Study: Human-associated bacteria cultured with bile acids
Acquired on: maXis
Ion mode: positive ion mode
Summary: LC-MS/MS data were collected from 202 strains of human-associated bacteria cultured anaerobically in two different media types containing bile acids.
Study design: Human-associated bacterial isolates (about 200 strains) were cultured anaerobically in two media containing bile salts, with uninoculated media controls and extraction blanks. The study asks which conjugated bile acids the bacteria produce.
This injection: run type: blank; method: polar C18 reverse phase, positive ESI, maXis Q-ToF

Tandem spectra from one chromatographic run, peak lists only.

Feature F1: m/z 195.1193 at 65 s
++++ [>50%]: [107.0505 / 135.0456]
++ [4-15%]: [79.0543 / 82.0123 / 98.0598 / 104.9825 / 124.9885 / 126.9666 / 136.0460 / 136.9529 / 140.0785 / 145.9269 / 154.9331 / 158.9884 / 163.0406 / 175.9234]

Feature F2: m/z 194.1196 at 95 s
++++ [>50%]: [107.0508 / 135.0449]
+++ [15-50%]: [151.1166 / 170.9120]
++ [4-15%]: [81.0744 / 95.0482 / 100.9321 / 108.0516 / 110.9420 / 118.9191 / 134.9410 / 136.0478 / 136.9310 / 137.9567 / 138.0606 / 144.9484 / 154.9466 / 169.1073 / 180.9027 / 188.9223]

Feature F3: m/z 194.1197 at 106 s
++++ [>50%]: [135.0441]
+++ [15-50%]: [107.0484 / 134.8952 / 194.1163]
++ [4-15%]: [91.0005 / 132.9707 / 135.0969 / 136.0537 / 144.9569 / 146.9590 / 152.9307 / 154.9104 / 165.9823 / 169.9189 / 170.9115 / 170.9795 / 178.9211 / 179.9243 / 180.9094 / 183.9133 / 184.9640 / 188.9231]

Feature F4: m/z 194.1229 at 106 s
++++ [>50%]: [107.0486 / 135.0448]
+++ [15-50%]: [84.9588 / 105.9549 / 190.9655]
++ [4-15%]: [85.9465 / 86.9450 / 100.9293 / 108.0526 / 109.9263 / 110.9131 / 128.9392 / 133.0294 / 136.9259 / 141.9700 / 152.9056 / 154.0725 / 163.0693 / 166.0790 / 170.9191 / 186.9324 / 192.1138]

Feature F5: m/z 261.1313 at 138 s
++++ [>50%]: [261.1314]
+++ [15-50%]: [101.9682]
++ [4-15%]: [84.9582 / 100.9891 / 140.9471 / 147.9491 / 160.9933 / 162.9491 / 175.9833 / 180.9770 / 188.1494 / 197.9593 / 212.9146 / 215.0387 / 216.1035 / 217.8586 / 234.9579 / 238.9303 / 244.1185 / 259.1217]

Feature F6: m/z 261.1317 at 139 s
++++ [>50%]: [261.1303]
++ [4-15%]: [84.9586 / 95.0856 / 101.9490 / 115.9569 / 126.9855 / 132.9031 / 136.9339 / 151.0064 / 167.9111 / 168.9078 / 168.9575 / 172.1177 / 184.0073 / 188.0745 / 194.0088 / 195.8160 / 202.9428 / 230.0276 / 237.7587 / 246.1829 / 248.9673]

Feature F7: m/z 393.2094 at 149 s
++++ [>50%]: [393.2087]
+++ [15-50%]: [109.1051 / 135.1270]
++ [4-15%]: [95.0830 / 97.0267 / 112.0521 / 136.9913 / 139.0191 / 173.9382 / 181.0812 / 188.9165 / 209.0707 / 229.1122 / 236.9875 / 268.8949 / 272.8588 / 287.1129 / 287.8815 / 296.8323 / 316.8892 / 334.8581 / 374.8333]

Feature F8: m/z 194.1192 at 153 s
++++ [>50%]: [107.0492 / 135.0443]
++ [4-15%]: [84.9615 / 88.0392 / 89.0267 / 90.9076 / 98.9789 / 114.9584 / 126.8714 / 129.9579 / 130.8877 / 131.0010 / 135.0786 / 136.0569 / 136.0988 / 136.9370 / 146.9926 / 149.9622 / 152.9872 / 154.9454 / 156.9755 / 170.9144]

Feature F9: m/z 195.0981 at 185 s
++++ [>50%]: [107.0474 / 135.0446]
++ [4-15%]: [77.0369 / 85.9432 / 97.1028 / 98.9862 / 101.0213 / 107.0865 / 110.9074 / 113.9395 / 125.9636 / 134.9798 / 136.9285 / 137.0529 / 141.9118 / 158.0350 / 158.9533 / 169.1326 / 174.9717 / 192.9926]

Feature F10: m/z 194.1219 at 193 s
++++ [>50%]: [135.0441]
+++ [15-50%]: [107.0489]
++ [4-15%]: [89.0170 / 90.9031 / 112.9910 / 116.9974 / 118.9541 / 150.9171 / 150.9896 / 154.9463 / 168.9221 / 186.9370]

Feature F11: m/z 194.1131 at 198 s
++++ [>50%]: [107.0488 / 135.0445]
+++ [15-50%]: [136.0490 / 170.9180]
++ [4-15%]: [91.0523 / 97.9929 / 100.9838 / 108.0502 / 108.0802 / 124.0558 / 126.0019 / 131.0459 / 131.9489 / 132.9016 / 132.9643 / 134.9393 / 143.9060 / 154.9437 / 167.0844 / 179.9991]

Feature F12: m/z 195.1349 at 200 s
++++ [>50%]: [107.0489 / 135.0434]
+++ [15-50%]: [154.9386]
++ [4-15%]: [84.9612 / 91.0533 / 97.0639 / 102.0396 / 108.0567 / 110.0554 / 113.9076 / 129.9793 / 134.0202 / 134.9500 / 136.0032 / 136.0468 / 137.0994 / 141.9964 / 163.0628 / 165.0630 / 180.9182 / 186.9321 / 190.9692]

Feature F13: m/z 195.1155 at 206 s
++++ [>50%]: [107.0498 / 135.0438]
++ [4-15%]: [77.0355 / 91.0525 / 105.0427 / 118.9208 / 118.9612 / 130.9285 / 132.9015 / 136.9321 / 143.0283 / 147.9993 / 154.9388 / 156.9609 / 161.0158 / 165.0414 / 168.8676 / 179.9667 / 181.9269 / 183.0345 / 183.9114]

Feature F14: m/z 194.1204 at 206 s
++++ [>50%]: [107.0494 / 135.0448]
++ [4-15%]: [79.0522 / 84.9582 / 92.8993 / 108.0594 / 110.0066 / 113.0398 / 117.0329 / 118.9162 / 119.0193 / 128.9514 / 132.9740 / 136.0451 / 142.0211 / 146.0278 / 150.9378 / 160.9117 / 163.0594 / 169.1275 / 186.9973 / 194.1215]

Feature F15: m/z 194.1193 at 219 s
++++ [>50%]: [107.0506 / 135.0443]
++ [4-15%]: [83.9770 / 84.9624 / 96.9387 / 103.0159 / 125.0270 / 134.8840 / 136.0424 / 140.9563 / 145.8992 / 147.0908 / 152.9530 / 154.9396 / 162.9257 / 184.9329]

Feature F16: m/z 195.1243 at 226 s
++++ [>50%]: [107.0487 / 135.0434]
+++ [15-50%]: [98.0614 / 136.0439]
++ [4-15%]: [96.9972 / 107.0835 / 108.0519 / 113.9369 / 118.9268 / 124.9898 / 133.9323 / 138.9512 / 155.9775 / 169.1282 / 172.9732 / 181.9792 / 186.8690 / 188.9232 / 190.9617 / 193.0388]

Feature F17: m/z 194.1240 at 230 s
++++ [>50%]: [107.0488 / 135.0433]
+++ [15-50%]: [136.0469]
++ [4-15%]: [76.9278 / 90.9042 / 95.0830 / 107.0785 / 108.0534 / 121.0989 / 132.9034 / 132.9655 / 133.0676 / 147.0231 / 150.9763 / 151.9482 / 166.9553 / 167.9178 / 180.8970 / 183.9189 / 184.8336 / 185.0583 / 194.1246]

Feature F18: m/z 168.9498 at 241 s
++++ [>50%]: [84.9597]
+++ [15-50%]: [98.0608]
++ [4-15%]: [80.0247 / 83.0401 / 83.9726 / 84.0771 / 86.9591 / 89.9011 / 97.0628 / 107.9513 / 124.9973 / 125.0705 / 128.9433 / 130.0136 / 131.0012 / 134.9440 / 146.0399]

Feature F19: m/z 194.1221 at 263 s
++++ [>50%]: [107.0491 / 135.0443]
++ [4-15%]: [79.0523 / 100.9415 / 105.0433 / 107.9274 / 108.0561 / 108.8814 / 110.0596 / 124.1153 / 133.9054 / 136.0477 / 146.0217 / 161.9370 / 162.8984 / 165.0938 / 168.9482 / 170.9165 / 175.0257 / 178.9211 / 179.1116 / 180.9122]

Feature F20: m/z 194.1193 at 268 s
++++ [>50%]: [107.0491 / 135.0437]
+++ [15-50%]: [188.9297]
++ [4-15%]: [82.9448 / 82.9795 / 84.9414 / 84.9589 / 88.9531 / 93.9014 / 98.9965 / 108.0538 / 108.9114 / 110.9754 / 114.9209 / 125.9660 / 134.9908 / 136.0534 / 136.9532 / 141.9685 / 163.1137 / 165.9008 / 187.0276]

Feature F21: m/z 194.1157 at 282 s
++++ [>50%]: [107.0457 / 135.0444]
+++ [15-50%]: [77.0378 / 136.0484]
++ [4-15%]: [75.0362 / 84.9598 / 91.0584 / 92.9400 / 95.0482 / 96.0571 / 99.9471 / 102.9828 / 104.0054 / 112.9460 / 113.9617 / 114.9161 / 126.9730 / 134.9589 / 135.0041 / 140.9536 / 141.9290 / 151.9807]

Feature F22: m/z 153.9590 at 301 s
++++ [>50%]: [80.0487 / 82.0714 / 84.9378 / 92.0604 / 92.8998 / 92.9441 / 96.0869 / 97.0279 / 98.0827 / 111.0568 / 121.0713 / 123.0889 / 124.0995 / 125.1110]
+++ [15-50%]: [111.0884 / 115.9440]

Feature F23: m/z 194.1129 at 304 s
++++ [>50%]: [135.0443]
+++ [15-50%]: [107.0485 / 108.0504]
++ [4-15%]: [84.9659 / 90.8994 / 92.9006 / 113.9557 / 122.9858 / 128.9837 / 132.9009 / 132.9292 / 133.9100 / 136.0464 / 149.0509 / 150.9213 / 152.9089 / 154.9345]

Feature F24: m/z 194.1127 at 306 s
++++ [>50%]: [135.0432]
+++ [15-50%]: [107.0484 / 194.1164]
++ [4-15%]: [79.0514 / 92.9030 / 98.9761 / 113.9638 / 115.0090 / 118.9011 / 134.9167 / 135.1178 / 136.9326 / 137.1089 / 141.9673 / 148.9600 / 149.0589 / 149.9620 / 150.9147 / 155.9758 / 160.9885 / 170.9128 / 188.9731]

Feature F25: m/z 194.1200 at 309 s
++++ [>50%]: [107.0492 / 135.0446]
+++ [15-50%]: [79.0544]
++ [4-15%]: [98.0600 / 108.0527 / 112.9924 / 132.9024 / 132.9644 / 136.0450 / 136.9305 / 148.0987 / 149.9390 / 152.9063 / 154.9404 / 168.9287 / 168.9935 / 170.8470 / 170.9130 / 176.9431 / 188.9251 / 190.9867 / 194.1175]

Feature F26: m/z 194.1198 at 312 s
++++ [>50%]: [135.0441]
+++ [15-50%]: [107.0481]
++ [4-15%]: [79.0530 / 84.9586 / 96.0443 / 103.9567 / 132.9245 / 136.0743 / 150.9356 / 167.9108 / 168.9246 / 178.9130 / 183.9132 / 188.9212 / 194.1185]

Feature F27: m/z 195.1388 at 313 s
++++ [>50%]: [135.0446]
+++ [15-50%]: [107.0484 / 108.0502 / 151.0647]
++ [4-15%]: [77.0370 / 92.9005 / 100.9371 / 106.0555 / 113.9382 / 116.9705 / 136.0404 / 136.9330 / 140.9556 / 144.9269 / 149.9370 / 150.0051 / 152.0609 / 153.0253 / 158.9316 / 170.9699 / 174.9639 / 190.9023]

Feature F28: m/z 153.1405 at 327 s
++++ [>50%]: [153.1384]
+++ [15-50%]: [96.0790 / 125.1046]
++ [4-15%]: [90.9044 / 91.9491 / 92.8972 / 93.0666 / 97.0115 / 97.9925 / 111.0890 / 112.0975 / 125.9346 / 127.0866 / 141.9329]

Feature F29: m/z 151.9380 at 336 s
++++ [>50%]: [83.0639 / 98.0605 / 121.0669 / 130.9659 / 149.0065 / 150.1311]
+++ [15-50%]: [98.9750 / 104.0134]

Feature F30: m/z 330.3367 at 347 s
++++ [>50%]: [330.3408]
++ [4-15%]: [96.9292 / 106.0854 / 146.9158 / 149.0592 / 151.0082 / 155.9576 / 165.8480 / 166.9611 / 175.8468 / 178.8896 / 180.0128 / 183.0256 / 183.1441 / 219.8313 / 221.9620 / 298.1233 / 303.0409 / 312.3318 / 319.1022 / 321.1342 / 323.1281]

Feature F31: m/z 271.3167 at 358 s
++++ [>50%]: [186.2210]
+++ [15-50%]: [85.1009 / 111.9716 / 124.0048 / 131.9268 / 133.0166 / 133.1111 / 137.0037 / 152.0258 / 160.9204 / 187.2294 / 198.8847 / 203.1669 / 208.1244 / 211.8825 / 213.9421 / 219.8692 / 237.8978 / 254.2496 / 260.9764]
++ [4-15%]: [208.0281 / 260.9233]

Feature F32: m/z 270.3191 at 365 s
++++ [>50%]: [186.2225 / 270.3161]
+++ [15-50%]: [222.1355]
++ [4-15%]: [80.9483 / 102.9504 / 103.9961 / 115.9757 / 132.9265 / 148.9721 / 148.9894 / 156.9654 / 159.9070 / 166.0180 / 187.2201 / 188.9213 / 195.0185 / 197.0247 / 204.9645 / 214.0196 / 222.9434 / 228.1796 / 245.0947]

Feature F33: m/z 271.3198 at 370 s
++++ [>50%]: [186.2236 / 187.2265 / 271.3196]
+++ [15-50%]: [75.0269 / 110.9169 / 128.9514 / 133.0995 / 135.9426 / 140.0671 / 159.0019 / 160.0845 / 167.9510 / 170.0491 / 174.9730 / 184.2079 / 204.1133 / 218.8703 / 222.9370 / 228.1047 / 254.2475]
++ [4-15%]: [130.0719]

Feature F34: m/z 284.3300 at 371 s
++++ [>50%]: [284.3337]
++ [4-15%]: [93.0672 / 95.0842 / 97.1015 / 110.9762 / 116.9714 / 127.9797 / 131.0202 / 143.9873 / 196.9077 / 197.0188 / 197.8916 / 198.9998 / 222.8621 / 239.1396 / 262.9220 / 263.8988]

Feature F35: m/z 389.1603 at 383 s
++++ [>50%]: [211.0235 / 229.0332 / 247.0479 / 287.0561 / 323.0775]
+++ [15-50%]: [91.0524 / 167.0803 / 230.0371 / 248.0476 / 288.0615 / 325.0538]
++ [4-15%]: [98.9869 / 171.0081 / 213.0263 / 249.0437 / 269.0543 / 270.0558 / 289.0400 / 299.1291 / 305.0690 / 327.0842 / 355.0356]

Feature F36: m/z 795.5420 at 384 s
++++ [>50%]: [795.5424]
++ [4-15%]: [80.9489 / 114.0471 / 158.9610 / 184.0784 / 186.0811 / 194.9299 / 281.9685 / 340.9113 / 342.8735 / 343.2296 / 388.7982 / 420.0357 / 437.0529 / 503.0137 / 511.0235 / 518.1418 / 527.0211 / 582.9580 / 626.0535 / 722.0341 / 735.4325]

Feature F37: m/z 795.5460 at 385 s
++++ [>50%]: [795.5380]
++ [4-15%]: [99.9858 / 184.0785 / 184.9121 / 185.0747 / 227.9539 / 281.0945 / 315.1965 / 335.2580 / 346.9943 / 360.1854 / 384.8319 / 409.8771 / 414.9759 / 464.1976 / 484.1533 / 490.0752 / 526.8573 / 542.4825 / 612.5986 / 618.6991 / 778.9266]

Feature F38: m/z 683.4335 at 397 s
++++ [>50%]: [683.4327]
++ [4-15%]: [80.9480 / 124.0817 / 348.2914 / 442.8777 / 447.2555 / 449.3449 / 487.1360 / 557.3580 / 663.2917]
+ [<4%]: [125.1002 / 145.1012 / 215.2068 / 308.1334 / 322.2197 / 327.1428 / 335.2561 / 371.1236 / 435.2216 / 446.8588 / 512.1497 / 578.9264]

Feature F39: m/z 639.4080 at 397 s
++++ [>50%]: [639.4063]
++ [4-15%]: [135.1143 / 149.1316 / 211.0895 / 241.0723 / 255.1676 / 337.0988 / 357.1482 / 423.1880 / 445.0254 / 479.2596 / 500.1621]
+ [<4%]: [80.9479 / 135.0017 / 196.1008 / 304.0490 / 333.0128 / 457.0678 / 458.9313 / 496.0523 / 500.6031 / 614.8671]

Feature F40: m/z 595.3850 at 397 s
++++ [>50%]: [595.3833]
++ [4-15%]: [137.0632 / 213.0538 / 232.0982 / 252.8803 / 258.9933 / 315.8775 / 395.2510]
+ [<4%]: [87.0414 / 149.0464 / 155.1172 / 158.9856 / 239.0977 / 241.9402 / 242.9080 / 290.8551 / 295.0452 / 298.8571 / 328.3462 / 409.1055 / 456.1385 / 537.2651]

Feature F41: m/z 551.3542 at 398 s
++++ [>50%]: [551.3535]
++ [4-15%]: [83.0482 / 90.9772 / 133.0636 / 139.1136 / 146.0295 / 149.0612 / 167.1048 / 200.8825 / 217.0355 / 234.1440 / 312.8282 / 323.1170 / 337.0432 / 375.2594 / 385.3131 / 431.3581 / 441.1844 / 482.9949 / 491.0847 / 519.9999 / 548.4913]

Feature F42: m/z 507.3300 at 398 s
++++ [>50%]: [507.3268]
++ [4-15%]: [86.1055 / 97.0285 / 121.0274 / 130.9574 / 153.0524 / 184.0705 / 214.1445 / 218.9503 / 219.9293 / 224.8784 / 231.0649 / 254.8724 / 299.1755 / 317.0810 / 322.9401 / 343.1446 / 381.1924 / 384.2593 / 389.7487 / 443.3545 / 465.1841]

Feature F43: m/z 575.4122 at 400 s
++++ [>50%]: [575.4127]
++ [4-15%]: [90.9787 / 115.9627 / 128.9532 / 140.0661 / 183.1010 / 210.9841 / 247.2084 / 250.0116 / 251.1252 / 272.8615 / 276.0878 / 283.2637 / 284.8088 / 346.8085 / 348.8922 / 370.8159 / 381.1772 / 398.0975 / 552.4567 / 555.4916 / 558.9804]

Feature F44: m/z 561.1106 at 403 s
++++ [>50%]: [561.1127]
+++ [15-50%]: [163.0311]
++ [4-15%]: [166.9670 / 171.1394 / 242.8620 / 257.0854 / 271.2793 / 284.8147 / 308.2912 / 311.9943 / 344.7862 / 353.3091 / 381.1845 / 389.2721 / 402.9992 / 428.2341 / 443.0524 / 453.2304 / 467.9772 / 504.4392 / 559.3649 / 559.3986]

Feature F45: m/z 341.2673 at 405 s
++++ [>50%]: [341.2642]
+++ [15-50%]: [93.0684]
++ [4-15%]: [84.0875 / 97.0987 / 109.1013 / 112.0838 / 114.0906 / 116.1092 / 121.0940 / 126.1371 / 135.1192 / 139.1104 / 151.1523 / 177.1252 / 179.1696 / 200.2106 / 227.0656 / 231.9489 / 265.2655 / 304.3053 / 323.1204 / 339.1840]

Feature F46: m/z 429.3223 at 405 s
++++ [>50%]: [429.3210]
++ [4-15%]: [85.0650 / 90.9740 / 125.0578 / 135.0774 / 149.0948 / 158.9626 / 162.9711 / 184.8912 / 191.0020 / 211.0757 / 223.1032 / 332.8142 / 344.8974 / 368.9517 / 373.2325 / 410.3258 / 411.4332 / 427.3028]
+ [<4%]: [137.9875 / 365.3252]

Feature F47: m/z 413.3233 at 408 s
++++ [>50%]: [413.3228]
+++ [15-50%]: [119.0861]
++ [4-15%]: [90.9755 / 93.9570 / 98.0729 / 140.0648 / 156.9809 / 159.0415 / 191.1016 / 201.1236 / 205.0157 / 211.8726 / 213.0090 / 251.0007 / 262.9565 / 265.1038 / 267.2266 / 285.8205 / 333.1335 / 368.2285 / 394.1736 / 411.2643]

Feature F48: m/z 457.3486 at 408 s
++++ [>50%]: [457.3501]
+++ [15-50%]: [455.3441]
++ [4-15%]: [95.0834 / 109.0668 / 148.9127 / 153.0940 / 161.1366 / 182.8896 / 184.8855 / 212.2054 / 231.7878 / 240.2426 / 242.2476 / 250.1789 / 321.8441 / 325.1599 / 327.7100 / 362.3474 / 411.1885 / 422.1236 / 441.2308 / 454.9558]

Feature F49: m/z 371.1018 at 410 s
++++ [>50%]: [285.0083 / 369.2971]
+++ [15-50%]: [266.9985 / 268.9945 / 281.0490 / 286.0093 / 299.0620 / 355.0674]
++ [4-15%]: [151.0237 / 170.0316 / 186.8950 / 188.0641 / 225.0444 / 250.9654 / 270.9427 / 282.0492 / 287.0174 / 288.0052 / 301.0493 / 339.0342 / 357.0702 / 368.4161]

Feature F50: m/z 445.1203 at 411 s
++++ [>50%]: [443.3362]
++ [4-15%]: [140.0683 / 152.9608 / 158.9646 / 167.0584 / 184.8884 / 223.0690 / 225.0398 / 274.9410 / 285.1843 / 324.9890 / 359.0268 / 407.3478 / 436.7875 / 443.2167]

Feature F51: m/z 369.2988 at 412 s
++++ [>50%]: [184.8883 / 231.0277 / 269.9763 / 285.0161 / 299.0713]
+++ [15-50%]: [127.0701 / 127.1109 / 144.9913 / 152.9996 / 158.1161 / 185.1574 / 193.0821 / 197.0605 / 278.9722 / 279.1038 / 299.1134 / 309.1731 / 323.1490 / 334.3149 / 367.2278]

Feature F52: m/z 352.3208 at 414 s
++++ [>50%]: [79.0534 / 81.0685 / 90.9761 / 95.0886 / 107.0815 / 121.1026 / 163.0758 / 164.1465 / 177.1337 / 184.0747 / 200.9246 / 314.9864 / 332.2621 / 336.2913 / 350.1674]
+++ [15-50%]: [128.0696 / 137.0948 / 285.0031 / 291.2267 / 293.1749 / 294.1332 / 335.2939]

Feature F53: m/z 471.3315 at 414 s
++++ [>50%]: [471.3268]
+++ [15-50%]: [200.9533 / 240.2316]
++ [4-15%]: [80.9480 / 121.0658 / 124.9364 / 212.2421 / 230.2520 / 233.1767 / 252.9858 / 269.1591 / 280.8634 / 283.2677 / 331.1082 / 346.2657 / 359.1100 / 373.8073 / 407.0048 / 416.2724 / 449.2477 / 469.3060]

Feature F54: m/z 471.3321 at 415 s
++++ [>50%]: [471.3282]
++ [4-15%]: [80.9454 / 88.0762 / 162.9045 / 181.0130 / 190.9532 / 195.0981 / 200.9576 / 219.0210 / 219.9329 / 223.1295 / 234.9673 / 242.8413 / 284.1280 / 297.0807 / 300.1202 / 328.2207 / 331.1685 / 355.0105 / 355.1922 / 380.1971 / 469.2447]

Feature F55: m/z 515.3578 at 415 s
++++ [>50%]: [515.3577]
+++ [15-50%]: [513.5122]
++ [4-15%]: [90.9747 / 94.0655 / 102.0862 / 112.0091 / 132.9827 / 155.0366 / 155.0764 / 158.9669 / 198.9247 / 199.0078 / 225.9724 / 255.0660 / 260.8619 / 263.1609 / 270.0126 / 284.2700 / 291.1548 / 313.1499 / 349.9950 / 513.3141]

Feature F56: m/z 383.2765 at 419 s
++++ [>50%]: [383.2763]
++ [4-15%]: [79.0531 / 80.9444 / 96.9984 / 108.0897 / 135.0911 / 139.1510 / 150.0881 / 183.1010 / 184.8883 / 198.7846 / 212.2412 / 222.9971 / 225.9604 / 237.1044 / 253.0804 / 271.2126 / 305.0921 / 314.0242 / 340.1508 / 358.2009 / 359.1038]

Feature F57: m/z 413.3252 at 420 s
++++ [>50%]: [413.3256]
+++ [15-50%]: [140.0703]
++ [4-15%]: [90.9759 / 95.0851 / 121.1058 / 148.0329 / 151.0847 / 160.9646 / 179.1073 / 184.8851 / 193.0939 / 208.1538 / 211.0853 / 223.8788 / 228.9829 / 241.0736 / 279.1412 / 291.1509 / 295.1408 / 315.2661 / 346.7938 / 367.4123]

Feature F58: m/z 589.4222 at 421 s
++++ [>50%]: [589.4226]
++ [4-15%]: [78.9862 / 90.9758 / 133.0188 / 157.0219 / 164.0290 / 184.8873 / 200.9527 / 205.0015 / 247.0462 / 268.9386 / 313.1767 / 328.1046 / 427.3212 / 479.3349 / 492.0015 / 498.7610 / 500.1868 / 521.3722 / 527.2353 / 565.9670 / 587.5529]

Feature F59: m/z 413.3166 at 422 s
++++ [>50%]: [413.3194]
+++ [15-50%]: [119.0829]
++ [4-15%]: [80.9449 / 100.9567 / 184.0746 / 189.0150 / 220.1650 / 225.0956 / 233.0179 / 291.0912 / 359.1400 / 394.3693 / 411.2899]
+ [<4%]: [171.0034 / 411.2214]
